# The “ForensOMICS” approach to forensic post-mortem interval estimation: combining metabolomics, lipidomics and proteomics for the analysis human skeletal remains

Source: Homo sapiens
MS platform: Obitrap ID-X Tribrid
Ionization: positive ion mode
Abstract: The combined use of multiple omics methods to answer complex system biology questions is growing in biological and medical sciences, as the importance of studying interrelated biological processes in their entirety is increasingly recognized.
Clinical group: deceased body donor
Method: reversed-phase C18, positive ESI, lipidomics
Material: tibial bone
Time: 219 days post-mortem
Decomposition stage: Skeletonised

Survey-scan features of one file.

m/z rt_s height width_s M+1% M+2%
723.628 576 1.1e6 5 - -
670.634 577 6.0e6 5 51 12
817.705 577 1.8e6 5 19 -
682.634 577 1.8e6 5 43 10
608.597 577 1.3e6 5 37 -
815.699 578 1.2e7 5 52 -
725.550 579 8.3e5 4 50 -
828.691 581 1.5e6 6 56 12
535.506 581 1.7e6 5 38 9
724.623 584 1.5e6 6 - -
714.660 584 1.2e6 5 57 13
908.766 587 1.8e6 4 61 19
812.696 589 2.0e6 5 51 17
726.638 590 2.2e6 6 48 14
772.622 591 5.9e6 4 58 17
744.592 591 5.3e6 5 59 16
560.518 591 1.7e6 5 51 -
727.565 591 1.1e6 5 40 -
723.628 591 8.3e5 6 - -
648.628 591 1.9e7 5 47 11
693.686 591 1.4e6 6 40 -
670.610 592 2.6e6 5 49 12
907.258 592 9.9e5 5 81 49
630.618 593 4.0e6 6 59 -
743.563 593 1.4e6 6 - -
906.257 593 9.6e5 5 - -
727.623 594 2.0e6 6 53 18
561.571 594 1.9e6 6 42 -
620.576 594 9.7e5 5 48 -
644.595 594 1.4e6 5 44 -
772.680 594 1.3e6 5 51 19
706.631 595 2.4e6 5 52 -
684.649 595 4.0e7 5 46 11
622.612 595 1.3e7 5 47 11
604.602 595 3.9e6 5 43 19
729.707 595 1.3e6 4 48 -
994.810 595 1.0e6 5 77 -
667.671 595 8.9e5 5 40 -
642.843 596 9.8e5 4 - -
652.121 596 9.4e5 3 55 -
